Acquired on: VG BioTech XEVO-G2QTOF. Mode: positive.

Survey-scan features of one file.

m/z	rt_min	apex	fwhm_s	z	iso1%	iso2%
249.130	2.68	7.8e2	1	-	-	-
145.028	2.68	4.7e2	3	-	-	-
973.345	2.68	1.4e3	4	1	59	-
706.167	2.68	5.4e2	3	-	-	-
706.178	2.68	6.1e2	3	-	-	-
974.341	2.68	6.7e2	3	-	-	-
183.065	2.68	6.1e2	2	-	-	-
971.327	2.68	1.0e3	1	1	32	-
708.193	2.68	5.7e2	1	-	-	-
474.104	2.68	4.8e2	1	-	-	-
287.113	2.69	6.7e2	1	-	-	-
803.123	2.69	5.8e2	1	-	-	-
249.134	2.69	6.5e2	1	-	-	-
289.112	2.69	5.6e2	1	-	-	-
971.338	2.69	5.5e2	1	-	-	-
164.042	2.70	1.1e3	4	-	-	-
684.233	2.70	9.1e2	3	-	-	-
684.224	2.70	6.4e2	1	-	-	-
181.050	2.70	4.6e2	2	-	-	-
605.235	2.71	5.1e2	1	-	-	-
516.125	2.71	4.9e2	2	-	-	-
236.147	2.71	6.8e2	2	1	23	-
684.226	2.72	7.8e2	1	-	-	-
973.360	2.72	5.8e2	1	-	-	-
747.139	2.72	4.6e2	1	-	-	-
164.045	2.72	6.5e2	1	-	-	-
449.198	2.73	1.1e3	3	1	23	-
605.242	2.73	4.6e2	3	-	-	-
169.050	2.73	9.3e2	3	-	-	-
619.249	2.73	1.3e3	1	-	-	-
803.139	2.73	1.0e3	2	-	-	-
736.150	2.73	6.2e2	1	-	-	-
288.119	2.73	5.1e2	1	-	-	-
705.178	2.74	7.3e2	2	-	-	-
619.258	2.74	1.3e3	2	1	43	-
308.172	2.74	6.0e2	1	-	-	-
252.143	2.74	5.3e2	4	-	-	-
619.242	2.74	1.5e3	1	-	-	-
804.140	2.74	5.6e2	3	-	-	-
175.060	2.74	5.1e2	4	-	-	-
289.114	2.75	1.5e3	3	-	-	-
1090.253	2.75	8.4e2	3	2	67	-
705.156	2.75	6.0e2	1	-	-	-
1116.211	2.75	4.7e2	4	-	-	-
1418.391	2.75	1.5e3	2	-	-	-
747.157	2.75	1.1e3	1	-	-	-
132.044	2.75	1.0e3	3	1	18	-
659.167	2.75	5.6e2	1	-	-	-
762.109	2.75	9.2e2	3	1	51	-
693.191	2.75	8.6e2	2	1	24	-
726.226	2.75	1.3e3	3	-	-	-
705.172	2.75	8.3e2	2	-	-	-
487.121	2.75	6.1e2	1	-	-	-
619.251	2.75	1.6e3	2	-	-	-
403.078	2.75	7.5e2	2	2	41	-
157.050	2.75	5.5e2	3	-	-	-
559.111	2.75	5.0e2	1	-	-	-
735.154	2.75	4.9e2	2	-	-	-
736.158	2.76	1.4e3	3	1	27	-
808.117	2.76	1.4e3	3	-	-	-
1419.403	2.76	6.7e2	1	-	-	-
139.038	2.76	6.0e2	2	-	-	-
223.136	2.76	4.6e2	3	-	-	-
803.137	2.76	1.2e3	1	-	-	-
727.222	2.76	8.7e2	1	-	-	-
516.125	2.76	4.5e2	1	-	-	-
324.110	2.76	5.8e2	1	-	-	-
1419.377	2.76	5.2e2	3	-	-	-
356.105	2.76	5.2e2	2	-	-	-
737.179	2.76	4.8e2	2	-	-	-
736.656	2.76	8.2e2	3	-	-	-
139.040	2.76	5.0e2	4	-	-	-
402.575	2.76	1.2e3	2	-	-	-
659.155	2.76	6.7e2	1	-	-	-
205.122	2.76	6.1e2	2	-	-	-
1090.769	2.76	4.7e2	1	1	32	-
1415.369	2.76	7.6e2	2	-	-	-
519.139	2.76	6.5e2	2	-	-	-
308.174	2.76	6.3e2	1	-	-	-
1417.419	2.77	8.6e2	2	-	-	-
196.097	2.77	9.7e2	2	-	-	-
1090.241	2.77	5.2e2	1	-	-	-
736.669	2.77	5.1e2	1	-	-	-
308.169	2.77	4.8e2	0	-	-	-
516.117	2.77	4.7e2	3	-	-	-
662.183	2.78	6.6e2	2	-	-	-
762.111	2.78	1.0e3	1	-	-	-
658.156	2.78	1.4e3	5	1	57	-
295.062	2.78	8.8e2	1	-	-	-
808.116	2.78	7.8e2	1	-	-	-
803.146	2.78	6.5e2	1	-	-	-
914.279	2.78	6.2e2	1	-	-	-
252.142	2.79	5.8e2	1	-	-	-
293.160	2.79	4.8e2	1	-	-	-
242.175	2.79	7.6e2	1	-	-	-
158.963	2.79	4.7e2	1	-	-	-
196.061	2.79	7.3e2	2	-	-	-
579.220	2.79	5.4e2	2	-	-	-
242.179	2.79	5.3e2	1	-	-	-
196.095	2.79	4.7e2	1	-	-	-
914.292	2.80	1.0e3	2	1	39	-
146.060	2.80	5.8e2	3	-	-	-
261.145	2.80	5.7e2	1	-	-	-
266.161	2.80	7.2e2	1	-	-	-
159.091	2.80	5.3e2	1	-	-	-
914.277	2.80	9.9e2	1	1	41	-
413.142	2.80	8.2e2	3	-	-	-
443.225	2.80	6.5e2	2	-	-	-
911.282	2.80	5.6e2	2	-	-	-
499.119	2.80	4.7e2	2	-	-	-
566.229	2.81	9.6e2	1	1	50	-
914.305	2.81	6.4e2	0	-	-	-
345.134	2.81	5.5e2	2	-	-	-
164.042	2.81	5.1e2	4	-	-	-
567.247	2.81	8.0e2	2	-	-	-
407.213	2.81	5.2e2	2	-	-	-
281.097	2.82	5.8e2	1	-	-	-
378.177	2.82	5.3e2	1	-	-	-
693.197	2.82	7.8e2	1	-	-	-
914.290	2.82	7.0e2	1	-	-	-
1418.413	2.82	5.1e2	1	-	-	-
325.089	2.82	5.5e2	1	-	-	-
658.144	2.82	6.3e2	1	-	-	-
443.229	2.82	7.0e2	1	-	-	-
137.060	2.83	7.3e2	3	-	-	-
281.102	2.83	6.7e2	1	-	-	-
913.275	2.83	9.2e2	1	-	-	-
1417.353	2.83	8.4e2	1	-	-	-
488.239	2.83	8.1e2	3	-	-	-
499.119	2.83	4.8e2	1	-	-	-
659.169	2.83	4.7e2	1	-	-	-
281.098	2.83	4.5e2	1	-	-	-
273.061	2.84	1.0e3	2	1	21	-
179.034	2.84	1.2e3	2	1	17	-
454.170	2.84	1.1e3	2	-	-	-
487.118	2.84	8.2e2	1	-	-	-
726.224	2.84	8.1e2	0	-	-	-
127.075	2.84	5.5e2	2	-	-	-
341.088	2.84	5.0e2	2	-	-	-
499.133	2.84	1.0e3	1	1	33	-
516.121	2.84	8.4e2	2	-	-	-
1419.410	2.84	7.8e2	1	-	-	-
487.133	2.84	6.7e2	1	-	-	-
659.157	2.84	4.9e2	1	-	-	-
337.092	2.85	8.5e2	2	-	-	-
474.103	2.85	7.0e2	2	1	31	-
747.142	2.85	6.4e2	2	1	38	-
726.211	2.85	5.8e2	1	-	-	-
1416.390	2.85	7.3e2	1	-	-	-
735.663	2.85	4.5e2	1	-	-	-
1418.361	2.85	1.0e3	1	-	-	-
516.127	2.85	9.8e2	1	-	-	-
499.123	2.85	9.0e2	4	-	-	-
736.156	2.85	7.5e2	4	-	-	-
658.145	2.85	5.0e2	1	-	-	-
499.141	2.86	5.9e2	1	-	-	-
712.201	2.86	5.5e2	1	-	-	-
708.175	2.86	1.2e3	1	-	-	-
518.129	2.86	5.8e2	2	-	-	-
267.158	2.86	8.6e2	1	-	-	-
205.124	2.86	4.8e2	1	-	-	-
499.133	2.86	7.4e2	2	-	-	-
469.118	2.86	5.0e2	1	-	-	-
1419.388	2.87	9.0e2	4	1	29	15
736.662	2.87	5.1e2	4	-	-	-
659.164	2.87	4.7e2	4	-	-	-
661.182	2.87	5.5e2	2	-	-	-
689.174	2.87	4.7e2	3	-	-	-
189.091	2.87	5.4e2	1	-	-	-
706.175	2.87	5.2e2	5	-	-	-
516.121	2.87	1.2e3	1	-	-	-
341.131	2.87	4.7e2	1	-	-	-
487.124	2.88	1.3e3	6	-	-	-
664.345	2.88	4.6e2	1	-	-	-
142.086	2.88	1.1e3	3	-	-	-
224.129	2.88	5.5e2	2	-	-	-
249.130	2.88	6.9e2	3	-	-	-
448.116	2.88	6.4e2	5	1	23	-
619.250	2.88	7.4e2	1	-	-	-
693.194	2.89	1.4e3	6	-	-	-
663.336	2.89	1.2e3	2	-	-	-
1415.379	2.89	9.7e2	1	1	61	-
518.141	2.89	8.0e2	2	-	-	-
273.062	2.89	6.0e2	1	-	-	-
705.168	2.89	1.4e3	5	-	-	-
178.058	2.89	1.2e3	3	-	-	-
595.258	2.90	1.3e3	3	-	-	-
1415.346	2.90	8.5e2	1	-	-	-
971.327	2.90	4.7e2	1	-	-	-
1417.406	2.90	1.5e3	1	-	-	-
146.060	2.90	6.1e2	3	-	-	-
518.134	2.90	5.6e2	2	-	-	-
619.249	2.90	7.8e2	2	-	-	-
516.116	2.91	5.0e2	1	-	-	-
110.019	2.91	5.1e2	5	-	-	-
355.107	2.91	7.1e2	1	-	-	-
516.119	2.91	8.0e2	1	-	-	-
658.160	2.91	4.9e2	4	-	-	-
273.060	2.92	6.4e2	3	-	-	-
261.144	2.92	5.9e2	3	-	-	-
